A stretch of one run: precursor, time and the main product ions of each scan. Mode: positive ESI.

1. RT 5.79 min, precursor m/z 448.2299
-----
117.113 [10]
133.065 [100]
133.096 [19]
134.071 [13]
139.078 [10]
144.069 [12]
216.123 [11]
274.081 [11]
297.133 [13]
321.898 [11]
371.393 [11]
399.233 [10]
429.244 [10]
445.251 [10]
-----

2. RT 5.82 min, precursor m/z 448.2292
-----
105.074 [11]
107.052 [8]
107.084 [8]
133.066 [100]
134.066 [11]
151.076 [11]
154.936 [11]
224.932 [9]
235.131 [10]
236.140 [9]
246.984 [9]
277.206 [9]
279.854 [9]
337.193 [9]
-----

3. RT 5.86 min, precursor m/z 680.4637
-----
169.017 [32]
187.145 [27]
245.061 [25]
265.083 [29]
299.171 [24]
304.042 [23]
309.284 [27]
343.144 [25]
418.872 [26]
423.191 [27]
497.208 [24]
602.360 [26]
624.077 [24]
680.467 [100]
-----

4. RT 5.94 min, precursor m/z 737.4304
-----
330.056 [13]
366.168 [12]
377.008 [11]
497.270 [10]
514.306 [18]
516.260 [11]
584.314 [10]
644.007 [100]
644.230 [10]
645.017 [22]
647.038 [10]
659.026 [13]
701.136 [10]
728.419 [11]
-----

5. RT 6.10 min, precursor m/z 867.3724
-----
140.064 [4]
193.090 [3]
205.198 [4]
224.872 [4]
249.180 [3]
412.093 [4]
415.202 [5]
437.195 [19]
438.195 [7]
453.167 [100]
454.171 [32]
455.169 [23]
519.250 [4]
605.545 [4]
-----

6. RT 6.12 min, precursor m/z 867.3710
-----
115.037 [3]
116.096 [4]
137.062 [3]
191.221 [3]
198.057 [3]
353.072 [3]
437.193 [6]
438.197 [6]
453.168 [100]
453.236 [4]
454.170 [21]
455.167 [10]
686.767 [4]
777.006 [3]
-----

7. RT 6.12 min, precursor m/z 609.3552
-----
95.091 [10]
115.090 [10]
147.077 [11]
227.105 [12]
244.127 [100]
253.152 [9]
268.267 [12]
343.189 [15]
394.156 [10]
437.193 [30]
471.063 [10]
482.360 [13]
517.168 [11]
575.138 [9]
-----

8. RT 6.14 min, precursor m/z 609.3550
-----
147.077 [16]
194.117 [10]
226.123 [9]
227.104 [15]
228.097 [11]
244.130 [100]
246.129 [9]
368.288 [27]
376.160 [10]
377.201 [10]
437.185 [11]
447.351 [9]
494.154 [9]
607.304 [22]
-----

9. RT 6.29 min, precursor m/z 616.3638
-----
130.054 [15]
163.140 [16]
186.116 [18]
211.149 [14]
223.040 [16]
226.072 [14]
227.106 [16]
244.127 [100]
245.134 [22]
315.044 [14]
330.163 [16]
354.265 [17]
399.221 [14]
607.307 [18]
-----

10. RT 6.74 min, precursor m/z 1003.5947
-----
184.074 [8]
339.287 [100]
340.290 [26]
379.276 [8]
387.285 [14]
480.311 [55]
481.314 [14]
481.404 [7]
522.351 [10]
524.273 [30]
526.278 [7]
528.309 [11]
544.297 [9]
943.994 [12]
-----

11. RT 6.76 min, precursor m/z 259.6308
-----
118.921 [26]
133.057 [28]
136.934 [49]
143.002 [23]
146.058 [28]
161.964 [26]
170.101 [24]
172.951 [25]
175.063 [100]
176.068 [52]
184.109 [33]
186.060 [42]
186.987 [30]
188.060 [32]
-----

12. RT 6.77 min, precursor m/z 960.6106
-----
129.119 [9]
200.997 [8]
271.045 [9]
338.838 [9]
339.287 [100]
340.293 [30]
340.354 [10]
341.291 [9]
480.308 [71]
481.304 [25]
483.784 [8]
522.348 [12]
628.937 [9]
838.968 [8]
-----

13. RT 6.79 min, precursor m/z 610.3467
-----
72.888 [8]
87.044 [7]
104.109 [9]
125.000 [12]
140.062 [8]
183.836 [9]
184.073 [100]
184.112 [8]
185.075 [9]
317.242 [11]
339.281 [7]
489.225 [12]
565.279 [7]
594.273 [8]
-----

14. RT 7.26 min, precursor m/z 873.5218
-----
91.050 [4]
126.958 [4]
155.013 [12]
171.137 [4]
248.314 [4]
265.255 [19]
266.249 [4]
339.288 [100]
340.291 [26]
341.285 [4]
419.257 [15]
481.224 [4]
603.539 [4]
689.635 [4]
-----

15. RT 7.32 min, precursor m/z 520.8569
-----
117.915 [7]
132.063 [8]
184.074 [65]
191.081 [9]
224.151 [8]
226.218 [11]
242.283 [100]
243.287 [31]
245.189 [14]
301.133 [10]
321.259 [8]
381.294 [23]
382.300 [10]
451.501 [8]
-----

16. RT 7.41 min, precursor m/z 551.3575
-----
77.069 [12]
133.978 [10]
149.198 [11]
184.072 [100]
184.109 [10]
185.084 [8]
268.893 [11]
275.138 [11]
276.009 [10]
355.118 [10]
367.324 [10]
370.294 [9]
421.214 [9]
549.296 [9]
-----

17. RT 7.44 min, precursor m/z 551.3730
-----
107.085 [11]
117.962 [12]
135.114 [9]
168.013 [10]
184.073 [100]
185.077 [10]
227.977 [10]
244.871 [10]
270.934 [9]
282.089 [10]
289.148 [11]
334.985 [10]
489.285 [10]
491.241 [10]
-----

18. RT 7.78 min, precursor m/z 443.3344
-----
102.095 [18]
142.956 [8]
155.008 [8]
163.107 [8]
168.080 [9]
181.944 [9]
201.065 [8]
283.264 [15]
284.264 [9]
340.323 [16]
341.323 [12]
365.225 [8]
441.405 [8]
443.334 [100]
-----

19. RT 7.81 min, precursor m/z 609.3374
-----
135.110 [9]
142.949 [12]
161.065 [11]
184.074 [12]
188.068 [11]
241.161 [11]
256.280 [10]
293.204 [12]
323.251 [10]
330.160 [10]
399.337 [12]
535.303 [10]
561.034 [10]
609.338 [100]
-----

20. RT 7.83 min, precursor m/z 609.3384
-----
184.074 [12]
191.032 [10]
313.275 [9]
339.283 [9]
349.287 [13]
365.206 [10]
478.204 [12]
480.140 [12]
547.100 [12]
548.621 [9]
573.423 [9]
593.280 [10]
605.505 [9]
609.336 [100]
-----

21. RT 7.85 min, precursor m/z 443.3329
-----
113.070 [9]
117.072 [12]
132.084 [9]
137.139 [12]
163.115 [9]
221.025 [9]
282.273 [10]
284.265 [20]
340.321 [10]
341.321 [28]
384.345 [9]
399.233 [10]
441.411 [11]
443.335 [100]
-----

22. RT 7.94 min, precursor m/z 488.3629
-----
81.067 [45]
136.047 [38]
161.990 [44]
227.131 [42]
233.111 [33]
240.122 [52]
270.254 [36]
309.117 [39]
331.176 [34]
398.182 [45]
413.091 [35]
414.227 [42]
486.329 [59]
488.362 [100]
-----

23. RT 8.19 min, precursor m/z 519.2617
-----
251.048 [11]
252.046 [11]
252.150 [13]
255.234 [10]
260.250 [11]
307.107 [9]
361.349 [8]
363.176 [9]
364.165 [10]
413.268 [9]
481.130 [12]
517.299 [9]
517.430 [15]
519.262 [100]
-----

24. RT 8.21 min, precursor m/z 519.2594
-----
124.937 [11]
137.053 [11]
182.153 [15]
184.068 [20]
193.092 [16]
215.064 [12]
252.052 [14]
277.140 [17]
305.173 [12]
308.106 [11]
343.170 [11]
360.332 [12]
374.007 [12]
519.260 [100]
-----

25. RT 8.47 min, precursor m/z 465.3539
-----
95.087 [16]
97.104 [16]
102.095 [19]
115.015 [14]
139.045 [12]
213.081 [13]
225.048 [13]
250.071 [13]
311.293 [41]
349.217 [13]
353.228 [16]
354.231 [21]
368.354 [25]
465.355 [100]
-----

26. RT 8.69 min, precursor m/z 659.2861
-----
125.095 [12]
140.073 [15]
189.956 [13]
233.166 [14]
242.286 [12]
300.289 [13]
306.818 [13]
333.277 [16]
369.289 [14]
439.212 [13]
531.685 [14]
638.310 [14]
657.537 [12]
659.285 [100]
-----

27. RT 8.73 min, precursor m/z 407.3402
-----
82.072 [10]
94.060 [8]
95.071 [9]
97.076 [9]
144.078 [10]
182.082 [17]
182.172 [8]
184.076 [24]
195.093 [8]
228.995 [8]
265.273 [8]
321.224 [9]
405.331 [8]
407.343 [100]
-----

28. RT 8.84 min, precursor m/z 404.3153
-----
120.081 [100]
121.082 [30]
124.998 [70]
143.094 [31]
145.099 [32]
166.086 [31]
180.096 [31]
184.076 [66]
191.956 [27]
203.014 [33]
224.166 [37]
284.267 [45]
402.349 [34]
404.317 [34]
-----

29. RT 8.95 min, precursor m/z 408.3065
-----
73.090 [56]
108.039 [53]
136.069 [52]
150.083 [100]
164.102 [68]
184.080 [52]
187.784 [57]
192.135 [60]
195.092 [85]
206.150 [62]
222.185 [61]
250.177 [80]
391.188 [64]
406.344 [57]
-----

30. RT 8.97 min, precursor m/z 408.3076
-----
125.001 [56]
150.090 [54]
166.107 [55]
178.120 [100]
182.083 [69]
184.072 [97]
184.114 [54]
185.092 [67]
192.133 [71]
207.162 [56]
236.167 [76]
250.177 [91]
251.180 [73]
264.268 [98]
-----

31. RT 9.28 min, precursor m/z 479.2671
-----
109.100 [10]
125.981 [12]
135.110 [12]
149.084 [10]
156.999 [11]
166.933 [10]
173.146 [13]
282.293 [10]
382.333 [10]
383.181 [9]
417.225 [11]
441.346 [11]
476.350 [10]
479.266 [100]
-----

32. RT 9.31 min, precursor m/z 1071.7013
-----
310.320 [5]
486.688 [4]
519.241 [5]
568.379 [4]
589.804 [5]
620.170 [5]
644.310 [6]
644.583 [7]
869.651 [5]
939.681 [6]
1026.577 [4]
1029.489 [5]
1069.140 [4]
1071.702 [100]
-----

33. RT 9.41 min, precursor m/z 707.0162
-----
108.088 [11]
117.092 [22]
175.129 [16]
184.073 [100]
185.080 [26]
233.173 [13]
309.197 [12]
321.238 [11]
340.362 [12]
355.283 [11]
563.546 [11]
564.502 [14]
607.561 [11]
705.505 [15]
-----

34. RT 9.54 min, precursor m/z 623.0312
-----
264.268 [17]
282.275 [9]
289.945 [11]
351.958 [9]
393.967 [15]
413.978 [9]
415.975 [16]
475.994 [18]
477.989 [27]
540.006 [100]
541.007 [13]
558.017 [26]
621.426 [8]
623.032 [96]
-----

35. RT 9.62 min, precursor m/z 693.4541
-----
125.094 [7]
184.078 [9]
227.131 [10]
228.133 [8]
254.063 [8]
282.290 [8]
311.298 [8]
383.193 [8]
505.343 [32]
552.509 [9]
690.639 [7]
691.516 [22]
691.629 [9]
693.455 [100]
-----

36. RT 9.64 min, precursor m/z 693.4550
-----
102.098 [11]
163.911 [11]
171.102 [24]
237.122 [11]
240.233 [13]
356.130 [12]
437.206 [10]
502.973 [11]
504.735 [10]
505.351 [22]
689.619 [13]
691.433 [15]
691.512 [15]
693.456 [100]
-----

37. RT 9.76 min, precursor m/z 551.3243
-----
89.058 [9]
139.165 [9]
141.090 [9]
252.269 [14]
264.268 [50]
265.272 [23]
282.270 [10]
283.287 [10]
298.356 [9]
472.393 [10]
516.549 [10]
532.529 [10]
532.579 [11]
551.326 [100]
-----

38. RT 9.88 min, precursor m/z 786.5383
-----
117.091 [25]
118.095 [12]
175.129 [21]
184.074 [100]
186.129 [26]
204.152 [12]
215.144 [16]
233.172 [26]
235.158 [17]
273.185 [20]
605.555 [10]
782.568 [15]
784.559 [14]
786.546 [22]
-----

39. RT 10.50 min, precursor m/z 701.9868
-----
151.146 [8]
157.119 [22]
157.144 [9]
176.132 [8]
184.073 [100]
206.138 [8]
233.174 [7]
235.164 [13]
394.734 [8]
545.367 [8]
563.500 [21]
605.547 [12]
617.519 [7]
691.635 [8]
-----

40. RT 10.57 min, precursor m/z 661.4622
-----
117.087 [13]
150.068 [13]
195.098 [13]
239.248 [13]
253.270 [13]
264.270 [31]
314.286 [13]
382.357 [22]
489.351 [29]
490.365 [19]
523.466 [23]
549.497 [18]
551.328 [17]
661.462 [100]
-----

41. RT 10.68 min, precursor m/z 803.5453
-----
87.046 [15]
101.097 [15]
145.086 [15]
171.109 [17]
184.078 [23]
186.122 [15]
203.128 [100]
215.137 [15]
222.132 [17]
233.173 [18]
287.177 [16]
319.216 [28]
320.221 [15]
738.540 [34]
-----

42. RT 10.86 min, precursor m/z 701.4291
-----
87.047 [8]
87.099 [8]
92.100 [10]
115.074 [8]
117.089 [11]
121.098 [10]
184.074 [100]
203.125 [10]
264.266 [19]
265.268 [12]
291.193 [9]
317.143 [8]
683.613 [9]
701.429 [96]
-----

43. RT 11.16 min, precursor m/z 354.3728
-----
88.075 [11]
116.109 [13]
149.091 [9]
153.017 [12]
172.077 [14]
179.033 [10]
185.008 [10]
186.194 [10]
242.243 [11]
293.079 [9]
297.283 [12]
311.182 [8]
352.357 [7]
354.369 [100]
-----

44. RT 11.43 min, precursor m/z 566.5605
-----
216.936 [14]
263.890 [15]
264.270 [90]
281.294 [17]
282.277 [100]
283.277 [19]
309.325 [19]
310.311 [63]
310.343 [37]
326.263 [15]
327.331 [31]
382.193 [18]
563.318 [15]
563.376 [14]
-----

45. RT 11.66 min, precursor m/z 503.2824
-----
96.090 [13]
105.001 [11]
143.016 [11]
210.042 [14]
227.086 [11]
234.080 [16]
255.148 [15]
299.332 [17]
434.226 [16]
449.426 [11]
457.282 [13]
459.282 [12]
501.372 [14]
503.285 [100]
-----

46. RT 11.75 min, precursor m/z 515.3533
-----
109.104 [20]
216.126 [15]
293.167 [14]
308.107 [17]
349.228 [18]
415.805 [17]
417.230 [16]
426.802 [13]
450.987 [16]
469.318 [15]
512.559 [15]
513.364 [13]
513.482 [13]
515.360 [100]
-----

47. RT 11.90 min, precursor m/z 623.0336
-----
98.987 [12]
231.088 [12]
289.939 [13]
351.956 [13]
393.969 [14]
411.985 [16]
413.975 [27]
455.989 [18]
475.996 [13]
477.992 [35]
540.004 [84]
558.017 [16]
620.373 [15]
623.035 [100]
-----

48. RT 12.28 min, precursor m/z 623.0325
-----
203.066 [20]
277.114 [20]
290.929 [20]
351.959 [22]
393.967 [23]
466.287 [20]
477.990 [27]
478.985 [32]
540.010 [90]
558.021 [42]
560.023 [25]
619.367 [22]
620.377 [29]
623.035 [100]
-----

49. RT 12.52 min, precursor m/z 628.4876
-----
90.976 [9]
93.120 [9]
158.963 [8]
200.854 [8]
226.952 [8]
292.936 [9]
449.313 [8]
560.499 [100]
560.620 [12]
561.504 [34]
562.506 [15]
603.517 [8]
610.628 [9]
625.384 [14]
-----

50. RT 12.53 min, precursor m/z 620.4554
-----
125.994 [20]
287.939 [19]
331.965 [30]
354.976 [21]
378.143 [21]
379.827 [23]
412.990 [24]
413.977 [19]
458.985 [18]
477.987 [27]
540.007 [40]
559.801 [18]
560.503 [100]
562.500 [19]
-----

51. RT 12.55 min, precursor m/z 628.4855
-----
177.128 [7]
238.827 [7]
290.969 [8]
355.069 [8]
385.402 [10]
404.949 [10]
560.205 [8]
560.499 [100]
561.505 [22]
561.583 [7]
562.514 [10]
567.181 [9]
611.542 [7]
611.719 [7]
-----

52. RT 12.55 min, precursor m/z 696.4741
-----
184.082 [11]
237.107 [11]
307.030 [9]
348.378 [9]
371.167 [9]
384.299 [10]
441.221 [11]
550.485 [10]
560.499 [100]
561.500 [49]
562.515 [9]
563.499 [12]
576.512 [9]
654.487 [10]
-----

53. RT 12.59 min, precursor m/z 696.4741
-----
177.160 [12]
200.952 [12]
285.807 [13]
318.217 [13]
365.125 [11]
549.487 [10]
560.445 [15]
560.496 [100]
561.499 [39]
562.500 [11]
591.378 [11]
674.981 [10]
694.544 [12]
694.628 [21]
-----

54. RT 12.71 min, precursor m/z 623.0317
-----
206.976 [22]
331.954 [44]
332.001 [22]
413.985 [43]
455.980 [33]
475.996 [45]
477.991 [29]
540.007 [70]
540.999 [32]
554.041 [25]
573.344 [21]
619.373 [42]
620.383 [46]
623.029 [100]
-----

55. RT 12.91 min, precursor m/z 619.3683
-----
264.267 [42]
288.928 [28]
290.924 [21]
329.110 [30]
331.953 [29]
413.974 [21]
457.991 [23]
475.995 [21]
477.986 [62]
540.005 [100]
540.079 [25]
558.007 [32]
616.582 [24]
619.364 [58]
-----

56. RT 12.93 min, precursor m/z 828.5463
-----
109.090 [12]
124.085 [15]
164.148 [14]
165.113 [58]
166.097 [100]
166.155 [11]
167.106 [11]
167.121 [12]
356.390 [11]
475.245 [11]
552.451 [11]
618.637 [11]
662.614 [13]
701.399 [11]
-----

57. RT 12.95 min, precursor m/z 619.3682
-----
87.046 [24]
125.994 [22]
168.008 [26]
264.266 [100]
393.970 [43]
455.979 [34]
456.020 [33]
457.978 [47]
476.001 [25]
477.997 [68]
478.983 [24]
538.002 [25]
540.007 [47]
619.372 [78]
-----

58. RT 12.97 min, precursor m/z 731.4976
-----
184.073 [12]
184.112 [5]
222.135 [4]
504.356 [4]
515.773 [4]
667.545 [4]
670.606 [5]
683.426 [5]
685.435 [5]
686.439 [70]
687.440 [100]
688.444 [20]
689.440 [5]
727.455 [4]
-----

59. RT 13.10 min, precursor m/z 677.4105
-----
336.931 [5]
439.201 [10]
474.716 [5]
495.189 [5]
495.265 [48]
496.271 [14]
551.326 [81]
552.333 [28]
607.390 [100]
608.393 [17]
653.598 [5]
663.455 [49]
664.456 [14]
677.407 [15]
-----

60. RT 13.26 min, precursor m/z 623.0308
-----
190.974 [9]
264.270 [14]
265.278 [10]
269.935 [9]
391.972 [11]
393.968 [10]
396.221 [9]
413.976 [9]
415.973 [17]
455.992 [11]
477.983 [18]
540.003 [63]
558.015 [40]
623.031 [100]
-----

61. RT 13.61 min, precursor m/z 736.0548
-----
115.036 [17]
131.000 [19]
290.894 [12]
369.411 [14]
376.998 [14]
379.845 [14]
381.933 [13]
581.903 [13]
597.218 [11]
608.247 [13]
611.413 [15]
644.008 [100]
645.008 [22]
680.150 [12]
-----

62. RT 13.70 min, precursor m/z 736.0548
-----
101.984 [17]
115.037 [27]
116.048 [16]
149.011 [17]
262.977 [14]
312.951 [16]
377.011 [16]
465.547 [21]
509.242 [15]
543.492 [18]
562.824 [16]
586.804 [18]
644.008 [100]
645.002 [17]
-----

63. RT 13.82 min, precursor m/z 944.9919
-----
80.945 [51]
322.226 [46]
357.414 [59]
371.435 [43]
386.921 [59]
402.840 [42]
419.914 [65]
484.852 [54]
622.029 [59]
625.254 [67]
699.788 [47]
759.041 [44]
777.166 [71]
944.994 [100]
-----

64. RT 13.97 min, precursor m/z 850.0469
-----
333.723 [10]
352.433 [15]
411.935 [11]
506.120 [10]
566.792 [11]
571.763 [15]
590.455 [10]
686.797 [10]
690.736 [10]
757.929 [13]
807.999 [100]
808.999 [17]
809.091 [14]
850.051 [10]
-----

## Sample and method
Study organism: Homo sapiens
Mass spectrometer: maXis
Study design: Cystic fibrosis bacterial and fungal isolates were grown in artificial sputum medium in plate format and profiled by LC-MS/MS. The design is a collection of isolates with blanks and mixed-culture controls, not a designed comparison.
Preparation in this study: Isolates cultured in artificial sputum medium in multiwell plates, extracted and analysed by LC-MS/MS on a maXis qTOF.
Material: culture
Medium: artificial sputum medium
Title: CF Strains ASM Media
